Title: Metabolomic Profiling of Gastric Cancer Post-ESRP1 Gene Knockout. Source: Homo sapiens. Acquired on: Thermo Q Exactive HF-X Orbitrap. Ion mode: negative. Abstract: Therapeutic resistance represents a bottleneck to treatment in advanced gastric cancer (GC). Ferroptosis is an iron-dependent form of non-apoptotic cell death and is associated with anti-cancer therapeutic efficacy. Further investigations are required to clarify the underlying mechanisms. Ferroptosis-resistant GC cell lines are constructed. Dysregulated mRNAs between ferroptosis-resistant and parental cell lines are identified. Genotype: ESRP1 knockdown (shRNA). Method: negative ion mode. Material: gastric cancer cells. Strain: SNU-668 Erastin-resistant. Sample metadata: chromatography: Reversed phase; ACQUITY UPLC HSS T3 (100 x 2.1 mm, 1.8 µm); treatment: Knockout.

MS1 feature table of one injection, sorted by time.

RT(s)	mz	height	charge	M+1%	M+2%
167	438.0733	5.6e5	-	-	-
167	222.0960	3.3e5	-	-	-
168	96.9685	2.6e6	-	-	-
168	878.9091	3.8e5	2	101	-
168	590.5941	5.3e5	2	37	-
169	221.0927	3.2e6	-	-	-
169	357.0888	2.9e6	1	14	4
169	313.0890	3.7e5	-	-	-
169	579.5758	3.2e5	-	-	-
169	228.1066	3.1e5	-	-	-
169	96.9685	2.5e6	-	-	-
169	267.0961	9.9e5	1	12	-
169	146.0814	3.6e5	-	-	-
169	303.0601	3.5e5	1	19	47
170	254.0799	4.6e5	-	-	-
170	183.1132	2.9e5	-	-	-
170	281.0908	2.9e5	-	-	-
170	227.1034	2.5e6	-	-	-
170	130.0864	2.5e6	-	-	-
170	246.1174	6.9e5	1	13	-
170	676.2689	3.6e5	1	31	-
170	276.0618	3.6e5	-	-	-
171	113.0346	2.9e5	-	-	-
172	221.8421	3.6e5	-	-	-
172	80.9738	1.3e6	-	-	-
172	89.0396	3.9e5	-	-	-
173	259.1299	1.2e6	1	14	-
174	90.9869	7.0e5	-	-	-
174	173.9254	3.0e5	-	-	-
174	90.9993	3.0e5	-	-	-
174	102.9558	1.3e6	-	-	-
174	130.9827	9.7e5	-	-	-
174	422.1598	4.3e5	-	-	-
174	96.9686	2.4e6	-	-	-
174	273.1092	1.8e6	1	12	-
174	80.9738	1.4e6	-	-	-
175	91.0183	6.6e5	-	-	-
175	91.0041	6.2e5	-	-	-
175	346.1618	3.0e5	-	-	-
175	790.3119	3.3e5	1	47	-
176	96.9685	2.3e6	-	-	-
176	225.8969	4.0e5	-	-	-
176	392.1572	4.9e5	1	24	-
176	450.1627	3.4e5	-	-	-
176	94.9240	9.3e5	-	-	-
177	315.1673	4.4e5	1	17	-
177	206.9722	2.9e5	-	-	-
177	215.8680	1.4e6	-	-	-
177	164.9265	7.1e5	-	-	-
177	302.1356	3.4e5	-	-	-
177	488.6974	4.1e5	2	41	-
177	219.8450	4.4e5	-	-	-
177	359.1570	8.2e5	-	-	-
178	149.0269	9.5e5	-	-	-
178	686.1408	2.2e6	1	27	8
179	80.9738	1.3e6	-	-	-
179	117.0547	5.8e5	-	-	-
180	91.0044	6.1e5	-	-	-
180	80.9738	1.4e6	-	-	-
180	102.9558	1.4e6	-	-	-
180	229.1554	5.7e5	-	-	-
181	358.1980	3.6e5	-	-	-
181	179.8410	4.8e5	-	-	-
181	91.0064	3.1e5	-	-	-
182	91.0193	5.8e5	-	-	-
182	96.9685	2.1e6	-	-	-
182	130.0867	1.6e6	-	-	-
182	244.1301	9.2e5	1	13	-
182	209.8333	1.4e6	-	-	-
182	80.9738	1.4e6	-	-	-
182	91.0048	6.1e5	-	-	-
183	92.9269	1.4e6	-	-	-
183	217.8651	9.5e5	-	-	-
183	216.9367	5.8e5	-	-	-
183	163.8966	5.1e5	-	-	-
183	197.9018	4.7e5	-	-	-
184	92.9269	1.4e6	-	-	-
184	227.1397	5.5e5	-	-	-
184	383.0514	4.3e5	-	-	-
184	189.8700	3.9e5	-	-	-
184	90.9862	6.5e5	-	-	-
184	102.9557	1.4e6	-	-	-
184	96.9685	2.0e6	-	-	-
185	645.2841	3.6e5	-	-	-
185	371.1932	3.0e5	-	-	-
185	382.1001	1.9e6	1	17	-
186	102.9558	1.6e6	-	-	-
186	251.1036	3.9e5	-	-	-
186	160.9753	1.5e6	1	5	-
186	130.9827	1.1e6	-	-	-
186	178.9771	1.0e6	-	-	-
186	120.9538	6.8e5	-	-	-
186	332.1461	3.5e5	-	-	-
186	159.9783	1.3e6	-	-	-
187	80.9738	1.6e6	-	-	-
187	90.0267	1.2e6	-	-	-
187	226.9656	6.9e5	-	-	-
187	122.9510	3.5e5	-	-	-
187	274.9562	3.1e5	-	-	-
187	96.9685	2.0e6	-	-	-
